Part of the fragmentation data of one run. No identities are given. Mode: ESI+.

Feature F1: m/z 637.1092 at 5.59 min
strong (>30%): 637.1075
medium (5-30%): 635.3044
weak (<5%): 255.2140 283.2512 311.2784 620.1121

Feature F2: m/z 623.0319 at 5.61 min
strong (>30%): 477.9850 540.0037 558.0146 623.0311
medium (5-30%): 289.9299 331.9441 351.9510 393.9626 413.9697 415.9663 455.9811 457.9781 475.9893 541.0044

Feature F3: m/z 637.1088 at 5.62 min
strong (>30%): 637.1103
medium (5-30%): 283.2480 635.3032
weak (<5%): 255.2125 311.2765 595.1695

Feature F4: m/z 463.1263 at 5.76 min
strong (>30%): 223.0454 225.0252 299.0488 300.0500
medium (5-30%): 207.0127 224.0461 226.0255 227.0217 281.0372 282.0374 283.0203 284.9969 301.0475 355.0602

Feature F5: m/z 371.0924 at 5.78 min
strong (>30%): 266.9840 268.9641 284.9961 299.0499
medium (5-30%): 73.0126 149.0218 150.9981 225.0277 269.9666 283.0176 285.9962 286.9918 300.0504 303.0068

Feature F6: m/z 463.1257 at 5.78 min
strong (>30%): 223.0454 225.0250 299.0489 300.0495
medium (5-30%): 207.0126 224.0460 226.0252 227.0198 281.0369 282.0383 283.0190 284.9964 301.0468 355.0593

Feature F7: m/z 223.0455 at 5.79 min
strong (>30%): 190.9787 207.0127 208.9925
medium (5-30%): 73.0117 169.0098 192.9748 196.9534 208.0137 209.9928 210.9692 210.9921 214.9672
weak (<5%): 194.9737 212.9897

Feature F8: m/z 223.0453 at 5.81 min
strong (>30%): 190.9801 207.0119 208.9921
medium (5-30%): 150.9969 191.9802 208.0112 209.9911 210.9894
weak (<5%): 169.0103 178.9427 178.9816 192.9842 194.9807 196.9530

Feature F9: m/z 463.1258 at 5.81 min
strong (>30%): 223.0455 225.0252 299.0488 300.0488
medium (5-30%): 207.0126 224.0467 226.0255 227.0205 281.0369 282.0370 283.0178 284.9965 301.0467 355.0599

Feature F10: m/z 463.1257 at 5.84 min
strong (>30%): 223.0462 225.0251 299.0490 300.0486
medium (5-30%): 149.0201 207.0138 224.0449 226.0271 227.0211 281.0378 283.0169 284.9956 301.0475 355.0593

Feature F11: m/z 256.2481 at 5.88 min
strong (>30%): 256.2482
medium (5-30%): 88.0426 102.0605 116.0774
weak (<5%): 71.0126 83.0517 158.1245 172.1474

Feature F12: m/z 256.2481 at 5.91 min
strong (>30%): 256.2476
medium (5-30%): 88.0421 102.0611
weak (<5%): 85.0299 97.0330 97.0691 130.0945 135.0901 158.1288 195.0891

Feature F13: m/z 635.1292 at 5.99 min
strong (>30%): 635.1292
medium (5-30%): 357.0607
weak (<5%): 223.0475 224.0438 227.0186 283.2495 300.0482 311.2863 353.2568 355.0605 356.0612 520.2782 633.2922 633.4584

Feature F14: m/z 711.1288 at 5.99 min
strong (>30%): 711.1284
medium (5-30%): 201.1019 231.0621
weak (<5%): 86.0628 173.1019 187.1217 229.0952 286.1241 302.1051 356.0646 359.0312 417.1367 523.4711 537.4870

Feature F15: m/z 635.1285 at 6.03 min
strong (>30%): 635.1296
medium (5-30%): 283.2480 357.0591
weak (<5%): 295.0760 311.2820 633.4388

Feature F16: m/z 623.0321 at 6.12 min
strong (>30%): 477.9843 540.0046 558.0157 623.0319
medium (5-30%): 289.9288 331.9426 351.9499 393.9633 413.9708 415.9660 455.9826 457.9789 475.9880 541.0063

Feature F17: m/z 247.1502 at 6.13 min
strong (>30%): 124.0586
medium (5-30%): 98.0257 107.0302 120.0525 148.0606 154.0476
weak (<5%): 103.0228 165.0884

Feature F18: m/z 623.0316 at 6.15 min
strong (>30%): 477.9849 540.0037 558.0159 623.0317
medium (5-30%): 289.9298 331.9429 351.9507 393.9630 413.9693 415.9655 455.9824 457.9765 475.9890 541.0061

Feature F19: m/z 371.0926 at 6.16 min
strong (>30%): 266.9837 268.9645 284.9966 299.0495
medium (5-30%): 73.0109 91.0245 167.0321 269.9644 281.0368 283.0165 285.9969 286.9931 300.0491 303.0073

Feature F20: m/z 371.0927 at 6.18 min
strong (>30%): 266.9840 268.9642 284.9956 299.0492
medium (5-30%): 73.0114 91.0247 149.0191 267.9848 269.9645 283.0175 285.9965 286.9940 300.0512 303.0083

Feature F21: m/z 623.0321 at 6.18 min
strong (>30%): 477.9846 540.0030 558.0148 623.0316
medium (5-30%): 289.9290 331.9428 351.9505 393.9633 413.9695 415.9648 455.9821 457.9782 475.9896 541.0076

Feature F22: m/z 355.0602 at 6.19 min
strong (>30%): 266.9848 268.9653 284.9956 285.9947
medium (5-30%): 73.0116 91.0238 250.9531 267.9839 269.9627 270.9646 286.9959 303.0041 355.0607
weak (<5%): 287.9927

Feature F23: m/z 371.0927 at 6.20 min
strong (>30%): 266.9839 268.9645 284.9962 299.0495
medium (5-30%): 73.0115 91.0245 167.0323 267.9847 281.0371 283.0165 285.9954 286.9939 300.0492 303.0087

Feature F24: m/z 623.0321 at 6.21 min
strong (>30%): 477.9847 540.0038 558.0148 623.0314
medium (5-30%): 289.9296 331.9425 351.9497 353.9442 393.9621 413.9699 415.9651 455.9818 475.9894 541.0060

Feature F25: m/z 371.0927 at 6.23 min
strong (>30%): 266.9837 268.9642 284.9963 299.0489
medium (5-30%): 73.0110 91.0248 167.0318 267.9829 269.9643 281.0373 283.0175 285.9969 286.9948 300.0497

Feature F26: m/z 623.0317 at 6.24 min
strong (>30%): 477.9845 540.0035 558.0159 623.0318
medium (5-30%): 289.9296 331.9425 351.9508 393.9623 413.9704 415.9656 455.9818 457.9792 475.9890 541.0048

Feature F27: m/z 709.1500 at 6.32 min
strong (>30%): 709.1485
medium (5-30%): 357.0573
weak (<5%): 223.0480 224.0471 225.0257 299.0490 301.0450 311.2842 355.0604 356.0562 430.0855 431.0818 537.4850 707.1835

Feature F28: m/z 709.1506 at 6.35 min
strong (>30%): 709.1497
weak (<5%): 223.0463 224.0447 225.0295 299.0474 301.0447 355.0604 356.0596 357.0585 358.0596 359.0181 431.0778 537.4834 707.1823

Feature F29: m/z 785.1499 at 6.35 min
strong (>30%): 184.0517 785.1486
medium (5-30%): 194.9827
weak (<5%): 185.0569 223.0435 225.0378 300.0522 345.9717 355.0623 358.0437 359.0396 360.0224 782.5731

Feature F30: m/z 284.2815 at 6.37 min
strong (>30%): 284.2810
medium (5-30%): 88.0420 102.0609 116.0760
weak (<5%): 83.0518 93.0349 121.0719 130.0945 134.0672 149.1063 186.1620 200.1813 242.2290 265.2320

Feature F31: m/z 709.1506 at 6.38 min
strong (>30%): 709.1498
weak (<5%): 223.0473 225.0275 286.9917 299.0459 301.0468 355.0617 356.0596 357.0611 358.0533 523.4611 537.4814 692.1288 707.1658

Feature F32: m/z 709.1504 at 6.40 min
strong (>30%): 709.1502
medium (5-30%): 537.4929
weak (<5%): 299.2451 300.0483 301.0437 311.2798 355.0576 356.0616 357.0594 359.0525 361.0228 523.4788 705.5045 707.3595

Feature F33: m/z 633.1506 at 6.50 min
strong (>30%): 633.1499
medium (5-30%): 223.0456 225.0375 284.9952 285.9972 286.9935 299.0486 300.0493 301.0473 355.0601 356.0611 357.0577 358.0585 361.0188

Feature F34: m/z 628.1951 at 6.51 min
strong (>30%): 223.0456 225.0256 284.9963 299.0489 355.0602 356.0610
medium (5-30%): 224.0463 266.9843 281.0375 285.9963 300.0498 357.0579 359.0187 371.0912

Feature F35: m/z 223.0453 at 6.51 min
strong (>30%): 190.9805 207.0129 208.9918
medium (5-30%): 73.0102 150.9989 169.0117 189.0009 191.9793 196.9542 208.0120 209.9939 210.9899 214.9674
weak (<5%): 192.9783

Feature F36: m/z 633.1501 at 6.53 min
strong (>30%): 357.0583 633.1501
medium (5-30%): 223.0453 224.0460 225.0295 284.9958 286.9942 299.0489 300.0493 301.0470 355.0598 356.0609 358.0583 361.0169

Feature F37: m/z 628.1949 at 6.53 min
strong (>30%): 223.0453 225.0253 284.9962 299.0490 355.0600 356.0606
medium (5-30%): 224.0459 266.9842 281.0369 285.9964 300.0495 357.0582 359.0191 371.0914

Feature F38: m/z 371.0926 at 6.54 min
strong (>30%): 266.9843 284.9962 299.0494
medium (5-30%): 73.0112 91.0242 149.0185 267.9835 268.9641 269.9636 281.0382 283.0175 285.9969 286.9945 300.0483

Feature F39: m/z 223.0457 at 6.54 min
strong (>30%): 190.9802 207.0129 208.9925
medium (5-30%): 150.9979 169.0119 191.9803 209.9934 210.9887
weak (<5%): 73.0112 132.9872 192.9781 196.9520 208.0132 214.9659

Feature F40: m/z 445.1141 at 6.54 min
strong (>30%): 73.0116 147.0401 149.0199 167.0327 225.0250 341.0056 342.9878 359.0189 360.0205
medium (5-30%): 150.0199 226.0250 324.9754 342.0089 361.0181

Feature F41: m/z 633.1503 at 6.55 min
strong (>30%): 633.1497
medium (5-30%): 223.0454 224.0466 225.0278 284.9959 286.9936 299.0493 300.0496 301.0468 355.0596 356.0606 357.0582 358.0591 361.0165

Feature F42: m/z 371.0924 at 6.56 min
strong (>30%): 266.9840 268.9633 284.9958 299.0482
medium (5-30%): 73.0111 91.0249 149.0204 167.0324 267.9843 281.0353 283.0162 285.9961 286.9938 300.0482

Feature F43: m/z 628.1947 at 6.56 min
strong (>30%): 223.0454 225.0252 284.9958 299.0488 355.0602 356.0608
medium (5-30%): 224.0458 266.9838 281.0372 285.9961 300.0496 357.0582 359.0187 371.0919

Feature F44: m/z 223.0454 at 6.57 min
strong (>30%): 190.9802 207.0124 208.9924
medium (5-30%): 150.9973 169.0121 191.9809 196.9547 208.0147 209.9935 210.9890
weak (<5%): 73.0101 132.9867 192.9763 214.9669

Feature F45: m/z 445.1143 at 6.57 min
strong (>30%): 73.0108 149.0193 167.0325 225.0251 341.0072 342.9882 359.0186 360.0185
medium (5-30%): 147.0408 207.0131 226.0243 299.0476 324.9757 361.0166

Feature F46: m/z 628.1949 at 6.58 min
strong (>30%): 223.0452 225.0251 284.9959 299.0488 355.0602 356.0605
medium (5-30%): 224.0464 266.9843 281.0372 285.9963 300.0493 357.0571 359.0192 371.0923

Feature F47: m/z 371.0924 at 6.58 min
strong (>30%): 266.9842 268.9655 284.9959 299.0489
medium (5-30%): 73.0111 149.0205 167.0323 267.9840 269.9645 281.0377 283.0180 285.9956 286.9931 303.0081

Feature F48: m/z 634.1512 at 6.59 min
strong (>30%): 634.1511
medium (5-30%): 223.0459 224.0465 225.0408 284.9958 286.9942 299.0493 300.0487 301.0469 355.0600 356.0607 357.0587 358.0585 359.0559

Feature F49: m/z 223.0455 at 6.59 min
strong (>30%): 190.9801 207.0127 208.9924
medium (5-30%): 73.0112 150.9993 169.0111 191.9819 192.9773 196.9547 209.9926 210.9899
weak (<5%): 180.9577 208.0122 214.9666

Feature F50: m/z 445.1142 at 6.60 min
strong (>30%): 149.0194 167.0313 225.0243 342.9862 359.0187 360.0202
medium (5-30%): 73.0112 147.0396 226.0242 299.0482 324.9740 341.0063 342.0063 361.0148

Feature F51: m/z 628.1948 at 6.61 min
strong (>30%): 223.0454 225.0253 284.9965 299.0491 355.0599 356.0608 359.0191
medium (5-30%): 73.0113 266.9836 281.0377 285.9964 300.0496 357.0583 371.0914

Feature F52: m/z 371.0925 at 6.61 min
strong (>30%): 73.0114 266.9854 268.9635 284.9954 299.0479
medium (5-30%): 91.0246 149.0196 167.0338 281.0392 283.0158 285.9942 286.9934 303.0088 368.4163

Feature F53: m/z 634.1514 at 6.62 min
strong (>30%): 634.1511
medium (5-30%): 223.0454 224.0466 225.0405 284.9962 286.9930 299.0505 300.0505 301.0464 355.0594 356.0609 357.0594 358.0581 359.0611

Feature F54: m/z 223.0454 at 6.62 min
strong (>30%): 190.9807 207.0118 208.9910
medium (5-30%): 150.9991 169.0106 170.9927 191.9820 209.9942

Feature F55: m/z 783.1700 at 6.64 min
strong (>30%): 783.1697
medium (5-30%): 184.0514 223.0452 299.0487 300.0496 355.0598 356.0599 357.0586
weak (<5%): 224.0469 225.0249 301.0474 358.0574 359.0202 431.0824

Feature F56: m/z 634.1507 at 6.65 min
strong (>30%): 634.1500
medium (5-30%): 73.0131 97.0700 223.0455 224.0470 225.0267 284.9937 301.0439 355.0610 356.0690 357.0603 358.0603 360.0172 361.0123

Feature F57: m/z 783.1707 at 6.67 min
strong (>30%): 783.1700
medium (5-30%): 184.0513 223.0456 355.0598 356.0612 357.0586
weak (<5%): 194.9822 224.0468 225.0307 299.0482 358.0593 360.0212 430.0846 432.0771

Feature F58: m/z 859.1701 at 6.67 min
strong (>30%): 859.1688
weak (<5%): 223.0434 299.0486 344.9684 355.0582 356.0642 357.0575 358.0451 359.0229 360.0182 361.0125 415.0284 416.0299 417.0232

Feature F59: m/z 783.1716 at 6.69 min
strong (>30%): 783.1698
medium (5-30%): 184.0519 299.0501 355.0615 356.0609 357.0585
weak (<5%): 223.0444 224.0454 225.0285 284.9934 300.0489 359.0169 430.0815 431.0828

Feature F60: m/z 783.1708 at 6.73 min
strong (>30%): 783.1712
medium (5-30%): 184.0509 194.9815 299.0484 355.0609 356.0580 357.0578
weak (<5%): 223.0443 225.0242 300.0483 360.0146 411.3430 523.4739 781.1977

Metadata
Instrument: impact HD
This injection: run type: pooled QC
Title: Human Skin Microbiome Isolates
